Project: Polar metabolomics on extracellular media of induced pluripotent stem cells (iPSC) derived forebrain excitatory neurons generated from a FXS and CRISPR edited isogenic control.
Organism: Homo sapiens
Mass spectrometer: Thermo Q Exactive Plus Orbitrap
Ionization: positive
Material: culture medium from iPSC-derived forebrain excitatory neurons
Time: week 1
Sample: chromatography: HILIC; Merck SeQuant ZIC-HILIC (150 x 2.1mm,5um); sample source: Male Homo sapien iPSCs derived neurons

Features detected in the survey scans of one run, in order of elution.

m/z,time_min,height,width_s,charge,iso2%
151.061,4.02,7.5e4,111,-,-
157.988,4.02,5.2e4,77,-,-
215.077,4.02,4.2e4,12,-,-
118.082,4.07,9.3e4,23,-,-
217.118,4.07,7.9e4,29,-,-
241.986,4.07,5.3e4,12,-,-
168.149,4.07,4.8e4,33,-,-
230.139,4.07,4.3e4,20,-,-
156.113,4.07,4.1e4,12,-,-
236.092,4.10,1.7e5,19,-,-
142.123,4.10,3.6e4,9,-,-
201.139,4.10,3.6e4,9,-,-
118.123,4.12,4.6e5,22,1,-
102.128,4.12,2.1e5,147,-,-
434.098,4.12,4.9e4,29,-,-
353.207,4.12,4.3e4,7,-,-
132.102,4.14,3.7e5,45,-,-
220.133,4.14,1.2e5,161,-,-
246.134,4.17,5.6e4,29,-,-
174.077,4.17,5.3e4,38,-,-
234.134,4.17,4.4e4,22,-,-
165.139,4.17,4.3e4,43,-,-
202.922,4.17,3.6e4,12,-,-
182.081,4.17,3.1e4,10,-,-
156.102,4.19,7.4e4,90,-,-
178.130,4.19,7.3e4,15,-,-
169.986,4.19,5.0e4,58,-,-
129.055,4.19,4.7e4,22,-,-
114.111,4.19,4.6e4,19,-,-
182.118,4.19,4.6e4,29,-,-
165.066,4.19,4.4e4,10,-,-
159.149,4.19,4.0e4,9,-,-
206.067,4.22,5.2e4,33,-,-
203.111,4.22,4.0e4,10,-,-
234.918,4.24,5.5e4,41,-,-
208.097,4.24,5.0e4,30,-,-
114.075,4.24,3.8e4,13,-,-
144.138,4.27,3.6e4,12,-,-
259.190,4.29,6.0e4,52,-,-
126.078,4.29,4.2e4,16,-,-
162.077,4.29,3.9e4,15,-,-
158.081,4.31,1.4e5,46,-,-
118.090,4.31,1.0e5,23,-,-
133.079,4.31,5.5e4,74,-,-
187.108,4.31,5.0e4,23,-,-
184.108,4.31,4.9e4,55,-,-
85.040,4.31,4.1e4,33,-,-
306.072,4.34,5.5e4,19,-,-
151.073,4.34,4.1e4,23,-,-
192.102,4.34,3.9e4,44,-,-
133.101,4.34,3.7e4,32,-,-
125.071,4.36,4.0e5,69,-,-
74.061,4.36,2.2e5,108,-,-
266.080,4.36,1.7e5,20,-,-
257.149,4.36,1.6e5,28,-,-
164.093,4.36,1.4e5,98,-,-
404.121,4.36,1.2e5,32,-,-
115.123,4.36,1.1e5,141,-,-
465.206,4.36,9.0e4,13,-,-
433.203,4.36,8.4e4,22,-,-
613.214,4.36,6.0e4,19,-,-
137.090,4.36,5.3e4,26,-,-
167.154,4.36,5.1e4,29,-,-
168.102,4.36,4.9e4,48,-,-
172.169,4.36,4.5e4,58,-,-
142.123,4.36,4.5e4,6,-,-
248.078,4.36,3.8e4,12,-,-
150.091,4.36,3.6e4,6,-,-
676.293,4.36,3.2e4,9,-,-
455.185,4.39,2.8e5,22,1,-
142.086,4.39,1.4e5,64,-,-
180.102,4.39,1.2e5,43,-,-
443.224,4.39,7.0e4,12,-,-
269.161,4.39,5.8e4,29,-,-
178.131,4.39,5.4e4,10,-,-
283.165,4.39,5.4e4,56,-,-
623.235,4.39,5.3e4,12,-,-
357.170,4.39,4.6e4,12,-,-
136.067,4.39,4.3e4,36,-,-
194.129,4.39,4.2e4,7,-,-
204.030,4.39,3.5e4,12,-,-
87.100,4.39,3.0e4,12,-,-
128.071,4.41,3.6e5,33,-,-
267.174,4.41,2.6e5,16,-,-
260.072,4.41,1.7e5,19,-,-
101.108,4.41,1.7e5,105,-,-
140.038,4.41,1.0e5,20,-,-
139.988,4.41,9.0e4,65,-,-
212.105,4.41,5.1e4,45,-,-
185.092,4.41,5.0e4,49,-,-
180.077,4.41,4.9e4,26,-,-
109.101,4.41,4.7e4,19,-,-
153.114,4.41,3.9e4,41,-,-
156.066,4.41,3.5e4,23,-,-
73.085,4.41,3.3e4,14,-,-
265.112,4.43,1.0e5,39,-,-
200.082,4.43,8.5e4,14,-,-
140.071,4.43,7.5e4,59,-,-
179.118,4.43,6.4e4,20,-,-
163.133,4.43,4.6e4,22,-,-
